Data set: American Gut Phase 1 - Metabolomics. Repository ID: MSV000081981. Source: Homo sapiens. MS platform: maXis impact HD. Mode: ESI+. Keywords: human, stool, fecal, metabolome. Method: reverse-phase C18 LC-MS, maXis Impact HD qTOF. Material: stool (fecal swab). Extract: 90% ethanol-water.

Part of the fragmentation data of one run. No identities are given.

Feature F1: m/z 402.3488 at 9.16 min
above 20% of base peak	177.0908	402.3493
below 20%	83.0861	109.0640	121.0636	136.0517	137.0376	137.0596	138.0675	147.0804	150.0689	163.0757	165.1621	173.0975	190.8983	191.1036	199.0735	262.1901	264.1536	265.1623	300.7697	308.2895	311.0917	311.1789	323.2131	334.1367	360.3032	382.9718	400.2735	400.3054

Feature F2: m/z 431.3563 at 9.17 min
above 20% of base peak	98.9839	151.0759	167.0694	431.3501
below 20%	111.1071	115.0590	116.9936	121.0254	137.0579	139.0421	165.0470	165.0870	166.0584	168.0736	171.1167	175.0743	177.1294	179.0682	179.9664	181.0848	182.0898	193.0858	203.1046	207.1018	208.0959	213.1052	217.1201	217.1568	235.1374	273.1803	333.2757	341.1331	403.3837	413.3575	429.2376	429.2892

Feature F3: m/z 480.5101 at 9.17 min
above 20% of base peak	480.5172
below 20%	98.9851	124.9325	151.0385	152.0707	167.0717	168.0741	190.1307	193.0819	228.2271	254.2470	267.1679	307.2135	310.1256	311.1373	311.1783	330.7885	364.7006	400.2123	432.3571	435.3572	436.3003	436.3608	439.3191	462.4588	466.3834	473.1718	477.4250	478.4417	478.4861	478.5299

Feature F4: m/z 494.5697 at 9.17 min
above 20% of base peak	494.5658
below 20%	85.1012	98.9597	98.9841	116.9940	187.0365	242.2855	267.1690	268.1721	270.3141	282.2809	307.0001	307.0364	332.2055	381.3221	384.7484	391.1972	435.1655	435.3539	439.8469	451.9624	453.2885	453.3279	454.3230	479.3227	492.3875	492.4531	492.5507	492.8286

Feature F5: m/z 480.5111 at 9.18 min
above 20% of base peak	98.9839	113.1002	117.0928	168.0824	256.2635	267.1726	293.0010	407.7602	437.3574	477.9580	478.2893	478.4297
below 20%	89.0574	116.9965	144.9865	152.0801	175.1282	178.0575	189.0884	190.9081	193.1556	205.1098	208.1017	225.8710	227.1937	270.2787	318.1594	361.1162	381.1461	382.2910	414.3510	432.3542	435.3535	439.2646	477.7902	478.5378

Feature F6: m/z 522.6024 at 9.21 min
above 20% of base peak	522.5963
below 20%	116.9953	132.1068	190.8979	191.8968	194.1559	199.1719	227.1962	240.1887	267.1881	267.2901	270.3080	299.2538	326.8012	405.2175	437.1891	450.4011	467.2729	479.3389	480.5264	481.9216	489.4676	502.4789	506.0613	508.4485	519.4943	520.4990	520.5812

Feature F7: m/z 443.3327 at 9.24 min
above 20% of base peak	443.3315
below 20%	149.0158	165.0824	167.0665	171.0482	203.1777	231.0826	241.1624	272.0495	275.9810	285.0841	301.1613	353.2366	354.3320	381.3531	399.2310	425.3166	425.3782	439.4984	441.3001	441.3410

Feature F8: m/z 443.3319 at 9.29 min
above 20% of base peak	399.2283	443.3297
below 20%	83.0824	140.0432	152.1074	203.1858	257.1124	282.3256	284.1830	353.2213	383.1561	387.2541	404.9314	414.7216	432.3748	440.5111	440.8506	441.2183	441.3106

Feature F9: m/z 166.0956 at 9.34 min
above 20% of base peak	124.0858	166.0979
below 20%	83.0598	84.0471	148.0876

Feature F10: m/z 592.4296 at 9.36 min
above 20% of base peak	236.2362	590.4876	592.4219
below 20%	129.0720	146.1086	175.1347	233.1768	254.2475	257.9167	264.2344	264.2626	270.3135	280.2585	283.2684	292.3011	309.1101	309.3270	310.3063	311.2920	327.3435	328.3376	349.8975	383.2055	423.8963	437.4034	461.3814	532.3879	536.3174	559.5519	576.5023	576.5357	576.5706	589.4010	589.4612	590.3710	590.4073

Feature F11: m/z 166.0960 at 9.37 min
above 20% of base peak	124.0870	166.0961
below 20%	80.0465	125.0701

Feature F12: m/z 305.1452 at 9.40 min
above 20% of base peak	113.0648	219.1920	303.1436
below 20%	213.0910	226.1369	261.0792	278.0098
